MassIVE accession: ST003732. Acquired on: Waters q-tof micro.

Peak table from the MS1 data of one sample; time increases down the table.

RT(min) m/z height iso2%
7.44 576.508 8.8e3 -
7.44 994.818 2.9e3 -
7.44 615.493 1.7e3 -
7.44 370.354 1.7e3 -
7.44 884.748 1.4e3 -
7.44 942.790 1.1e4 -
7.44 1021.849 1.5e3 -
7.44 873.762 1.4e3 -
7.45 968.804 8.8e3 -
7.45 892.697 1.9e3 -
7.45 1020.832 1.7e3 -
7.45 1056.835 4.8e3 -
7.45 850.695 2.5e3 -
7.46 885.762 3.4e3 -
7.46 577.513 3.3e3 -
7.46 631.469 2.4e3 -
7.46 964.775 1.7e3 -
7.46 980.797 1.5e3 -
7.46 925.726 6.0e3 -
7.46 948.799 4.3e3 -
7.46 872.762 3.6e3 -
7.46 1032.838 2.8e3 -
7.46 547.471 2.4e3 -
7.46 866.657 1.7e3 -
7.46 791.562 1.4e3 -
7.46 941.700 6.1e3 -
7.46 950.800 1.4e3 -
7.47 844.739 1.1e4 43
7.47 865.668 4.2e3 -
7.47 886.766 2.2e3 -
7.47 790.546 1.5e3 -
7.47 974.802 1.7e3 -
7.47 924.777 1.6e3 -
7.47 601.519 8.5e3 -
7.47 961.800 4.8e3 -
7.47 603.531 3.4e3 -
7.47 549.488 3.1e3 -
7.47 820.725 2.6e3 -
7.48 899.713 6.7e3 -
7.48 935.782 5.2e3 -
7.48 860.748 1.5e3 -
7.48 940.809 1.5e3 -
7.48 915.685 6.6e3 -
7.48 798.656 1.4e3 -
7.48 911.779 3.4e3 -
7.48 813.633 2.2e3 -
7.48 987.811 1.6e3 -
7.48 708.527 1.5e3 -
7.49 936.784 3.8e3 -
7.49 889.668 2.4e3 -
7.49 909.762 2.0e3 -
7.49 994.754 1.5e3 -
7.49 868.739 5.9e3 -
7.49 729.636 1.9e3 -
7.49 910.771 1.8e3 -
7.49 914.790 3.3e3 98
7.49 987.821 2.7e3 -
7.49 938.790 1.9e3 -
7.49 724.684 1.7e3 -
7.49 999.817 1.6e3 -
7.49 326.377 1.4e3 -
7.50 972.801 6.3e3 -
7.50 977.762 2.6e3 -
7.50 924.795 2.2e3 -
7.50 975.806 1.8e3 -
7.50 1014.832 1.6e3 -
7.50 963.807 1.5e3 -
7.50 949.785 1.4e3 -
7.51 967.717 4.8e3 33
7.51 891.683 4.6e3 -
7.51 993.732 3.2e3 24
7.51 708.510 1.7e3 -
7.51 876.713 2.9e3 -
7.51 937.794 2.7e3 -
7.51 974.812 3.7e3 -
7.51 917.695 3.3e3 -
7.52 987.810 3.3e3 30
7.52 873.771 2.0e3 -
7.52 946.786 1.2e4 -
7.52 951.741 5.7e3 32
7.52 918.698 1.9e3 -
7.53 902.735 2.7e3 -
7.53 834.746 1.5e3 -
7.53 186.222 1.5e3 -
7.53 709.526 2.9e3 -
7.53 806.722 4.7e3 -
7.53 849.695 4.2e3 -
7.53 847.740 2.8e3 -
7.53 811.679 2.8e3 -
7.53 823.674 2.3e3 -
7.54 875.708 4.5e3 -
7.54 693.559 4.4e3 16
7.54 688.602 3.2e3 19
7.54 1058.848 3.0e3 -
7.54 821.739 1.6e3 -
7.54 780.707 7.0e3 26
7.54 807.724 3.5e3 -
7.54 785.662 3.3e3 -
7.54 943.715 1.9e3 28
7.54 873.760 1.9e3 -
7.54 812.682 1.6e3 -
7.54 978.759 1.6e3 -
7.55 1010.842 2.8e3 -
7.55 888.776 2.5e3 -
7.55 928.743 2.0e3 -
7.55 949.791 1.8e3 -
7.55 894.744 2.1e3 -
7.56 902.727 2.1e3 -
7.56 1032.837 6.4e3 -
7.56 837.688 1.4e3 -
7.56 927.739 3.2e3 -
7.56 950.807 1.4e3 -
7.57 754.693 3.6e3 -
7.57 858.755 1.9e3 -
7.57 759.642 1.4e3 -
7.57 1008.835 1.1e4 -
7.57 338.342 3.7e3 -
7.57 589.514 1.6e3 -
7.57 698.667 1.6e3 -
7.57 703.617 1.5e3 -
7.57 1034.850 8.1e3 24
7.57 819.719 2.9e3 -
7.57 383.352 2.9e3 -
7.57 978.777 2.0e3 -
7.58 832.737 3.8e3 -
7.58 1004.795 2.2e3 -
7.58 901.725 3.5e3 -
7.58 698.660 2.2e3 -
7.58 998.815 2.0e3 -
7.58 924.786 2.5e3 -
7.61 229.196 9.2e3 -
7.61 1163.044 7.4e3 -
7.61 285.258 4.4e3 -
7.61 260.246 3.1e3 -
7.61 271.241 2.5e3 -
7.61 119.086 1.8e3 -
7.61 93.070 1.4e3 -
7.61 870.753 1.1e4 -
7.61 205.195 9.4e3 -
7.61 109.102 6.6e3 -
7.61 133.102 3.8e3 -
7.61 1141.058 3.4e3 -
7.61 137.133 3.4e3 -
7.61 97.101 2.8e3 -
7.61 369.561 2.5e3 -
7.61 218.198 1.7e3 -
7.61 187.147 1.4e3 -
7.62 215.180 1.2e4 -
7.62 219.211 1.1e4 -
7.62 273.259 8.7e3 -
7.62 163.148 7.2e3 -
7.62 201.164 5.5e3 -
7.62 193.195 5.5e3 -
7.62 261.257 3.6e3 -
7.62 386.376 3.6e3 -
7.62 151.148 3.5e3 -
7.62 737.693 2.5e3 -
7.62 125.133 2.2e3 -
7.62 231.211 2.0e3 -
7.62 235.241 1.9e3 -
7.62 241.195 1.7e3 -
7.62 286.261 1.5e3 -
7.62 247.242 8.9e3 -
7.62 95.086 6.6e3 -
7.62 123.117 5.3e3 -
7.62 313.289 4.7e3 -
7.62 386.380 4.6e3 -
7.62 165.164 4.6e3 -
7.62 369.662 4.5e3 -
7.62 81.070 3.9e3 -
7.62 177.164 3.5e3 -
7.62 111.117 3.2e3 -
7.62 107.086 2.8e3 -
7.62 207.211 2.8e3 -
7.62 221.226 2.4e3 -
7.62 470.436 1.9e3 -
7.62 1164.045 1.8e3 -
7.62 159.117 1.7e3 -
7.62 105.070 1.5e3 -
7.62 110.106 1.4e3 -
7.62 217.196 8.4e3 -
7.62 179.180 5.9e3 -
7.62 245.227 4.9e3 -
7.62 607.484 3.6e3 -
7.62 957.826 1.8e3 -
7.62 1176.007 1.8e3 49
7.62 872.789 1.4e3 -
7.63 121.101 5.8e3 -
7.63 299.273 2.6e3 -
7.63 191.179 2.5e3 -
7.63 738.698 1.7e3 -
7.63 83.085 1.6e3 -
7.63 69.070 1.4e3 -
7.63 845.740 2.7e3 -
7.64 714.618 1.1e4 17
7.64 719.575 4.3e3 -
7.64 288.923 1.4e3 -
7.65 832.727 1.7e3 -
7.65 833.740 1.4e3 -
7.66 663.453 1.1e4 -
7.66 957.812 2.8e3 -
7.66 930.787 5.7e3 -
7.66 768.706 2.5e3 -
7.67 665.458 1.4e3 -
7.68 889.784 1.4e3 -
7.68 869.695 1.4e3 -
7.68 205.198 1.4e3 -
7.69 925.804 1.5e3 -
7.69 998.827 1.7e3 -
7.70 827.702 4.1e3 -
7.70 603.534 5.1e3 -
7.70 832.729 1.5e3 -
7.70 869.677 1.4e3 -
7.70 578.522 1.4e3 -
7.70 862.770 5.2e3 -
7.70 858.752 2.2e3 -
7.70 549.490 1.9e3 -
7.70 863.760 1.3e3 -
7.71 815.653 5.8e3 -
7.71 836.752 3.8e3 -
7.71 1000.832 3.5e3 33
7.71 972.799 3.5e3 -
7.71 804.775 1.8e3 -
7.72 773.662 9.2e3 6
7.72 850.774 1.9e3 -
7.72 869.694 1.7e3 -
7.72 804.783 1.5e3 -
7.72 575.503 7.4e3 -
7.72 577.517 3.9e3 -
7.72 809.737 3.5e3 18
7.72 789.639 3.1e3 38
7.72 858.760 2.2e3 -
7.72 863.794 1.9e3 -
7.72 997.843 3.9e3 -
7.72 601.518 2.7e3 -
7.72 936.801 2.2e3 -
7.73 887.781 9.7e3 -
7.73 664.602 4.1e3 16
7.73 669.556 4.1e3 15
7.73 832.740 1.8e3 -
7.73 910.784 4.6e3 40
7.73 977.825 2.2e3 -
7.73 876.791 1.8e3 -
7.73 974.816 8.6e3 -
7.73 841.667 7.2e3 26
7.73 970.820 6.7e3 39
7.73 995.744 1.6e3 -
7.74 826.698 1.1e4 -
7.74 867.684 8.5e3 26
7.74 996.836 4.9e3 -
7.74 722.509 2.0e3 -
7.74 790.561 2.0e3 -
7.74 916.751 1.5e3 -
7.75 975.820 6.7e3 -
7.75 979.774 3.1e3 -
7.75 953.758 1.2e4 -
7.75 989.827 4.8e3 33
7.75 884.771 3.2e3 -
7.75 905.742 2.6e3 -
7.75 930.775 2.6e3 -
7.75 383.368 2.3e3 -
7.76 893.699 7.7e3 -
7.76 914.802 5.4e3 -
7.76 889.726 1.6e3 -
7.76 969.731 5.9e3 49
7.76 885.779 3.2e3 -
7.76 878.731 1.0e4 12
7.76 963.813 8.8e3 -
7.76 901.805 3.6e3 -
7.76 921.713 1.6e3 -
7.78 943.716 1.0e4 -
7.78 895.701 1.9e3 -
7.78 917.740 1.8e3 -
7.78 879.762 1.7e3 -
7.78 901.727 8.6e3 -
7.78 937.800 4.7e3 -
7.78 1000.833 3.2e3 -
7.79 917.700 4.1e3 -
7.79 942.821 3.7e3 43
7.79 941.814 1.6e3 -
7.79 783.724 2.8e3 -
7.79 1002.832 1.4e3 -
7.80 757.671 3.5e3 -
7.80 479.447 2.1e3 -
7.80 980.776 1.8e3 -
7.80 721.589 8.1e3 17
7.80 752.716 3.1e3 -
7.80 853.713 2.1e3 -
7.80 737.563 3.9e3 -
7.80 1037.867 3.4e3 -
7.80 839.737 1.7e3 -
7.80 954.751 1.7e3 -
7.80 943.842 1.5e3 -
7.81 783.737 2.4e3 -
7.81 953.835 1.8e3 -
7.81 865.728 4.1e3 -
7.81 453.431 3.0e3 -
7.81 161.132 1.5e3 -
7.81 731.652 2.6e3 -
7.81 1038.874 1.9e3 -
7.81 726.701 1.9e3 -
7.82 1012.852 2.1e3 -
7.82 921.710 1.8e3 -
7.82 1036.868 7.4e3 -
7.82 711.548 5.6e3 19
7.82 865.726 4.5e3 27
7.82 978.831 1.8e3 -
7.82 673.595 1.7e3 -
7.82 861.773 9.2e3 -
7.82 941.826 1.6e3 -
7.83 839.709 6.4e3 -
7.83 1037.874 5.4e3 -
7.83 916.801 1.8e3 -
7.84 855.684 4.5e3 -
7.84 814.710 2.6e3 -
7.84 1060.877 2.5e3 -
7.84 956.778 5.7e3 -
7.84 813.695 4.3e3 -
7.84 810.749 3.1e3 -
7.84 882.692 1.8e3 -
7.84 916.811 1.7e3 -
7.84 993.859 1.6e3 -
7.85 937.813 1.6e3 -
7.85 892.747 1.5e3 -
7.85 1061.865 1.4e3 -
7.85 829.667 2.9e3 20
7.85 1062.886 2.3e3 -
7.85 1032.826 1.9e3 -
7.85 808.739 1.2e4 -
7.85 955.774 9.0e3 -
7.85 886.786 6.2e3 -
7.85 992.849 3.5e3 -
7.85 787.677 2.5e3 -
7.85 575.500 2.1e3 -
7.86 971.747 7.3e3 -
7.86 957.779 2.7e3 -
7.86 941.813 1.8e3 -
7.86 782.725 6.6e3 -
7.86 978.842 4.0e3 31
7.86 1006.821 3.6e3 -
7.86 881.702 3.3e3 -
7.86 868.684 2.9e3 -
7.86 866.732 2.8e3 -
7.86 849.759 2.7e3 -
7.86 803.652 2.3e3 -
7.86 860.772 1.2e4 -
7.86 991.845 4.7e3 -
7.86 1032.839 2.8e3 21
7.87 867.692 4.5e3 -
7.87 742.650 4.3e3 19
7.87 881.779 2.5e3 -
7.87 885.731 2.0e3 -
7.87 973.752 2.0e3 -
7.87 763.578 1.4e3 -
7.87 997.742 1.4e3 -
7.87 952.827 1.2e4 -
7.87 932.782 1.9e3 -
7.87 796.744 1.4e3 -
7.88 1007.823 2.7e3 -
7.88 882.717 2.0e3 -
7.88 962.819 1.7e3 -
7.88 937.796 1.5e3 -
7.88 856.676 1.5e3 -
7.88 1037.856 1.6e3 -
7.89 953.832 6.2e3 -
7.89 195.123 1.5e3 -
7.89 907.721 2.1e3 -
7.89 796.735 1.7e3 -
7.89 721.507 3.5e3 -
7.89 981.788 2.8e3 -
7.89 997.758 2.4e3 -
7.89 367.335 1.4e3 -
7.90 928.818 3.7e3 -
7.90 708.508 1.5e3 -
7.90 1000.833 2.4e3 -
7.90 948.752 1.8e3 -
7.90 998.774 1.5e3 -
7.91 891.743 2.6e3 -
7.91 577.518 2.1e3 -
7.91 960.828 2.0e3 -
7.91 893.742 2.0e3 -
7.91 1077.931 2.0e3 -
7.91 806.758 3.1e3 -
7.91 936.804 2.4e3 -
7.91 737.559 1.5e3 -
7.91 906.742 1.4e3 -
7.91 913.802 7.7e3 -
7.91 716.635 3.7e3 15
7.91 737.567 2.1e3 -
7.91 832.779 1.6e3 -
7.92 893.702 8.7e3 -
7.92 780.746 1.8e3 -
7.92 958.824 6.7e3 -
7.92 878.731 6.0e3 -
7.92 721.590 1.9e3 -
7.92 811.723 1.9e3 -
7.92 1004.859 1.8e3 -
7.92 982.794 1.9e3 -
7.93 1002.848 3.6e3 43
7.93 801.688 1.7e3 -
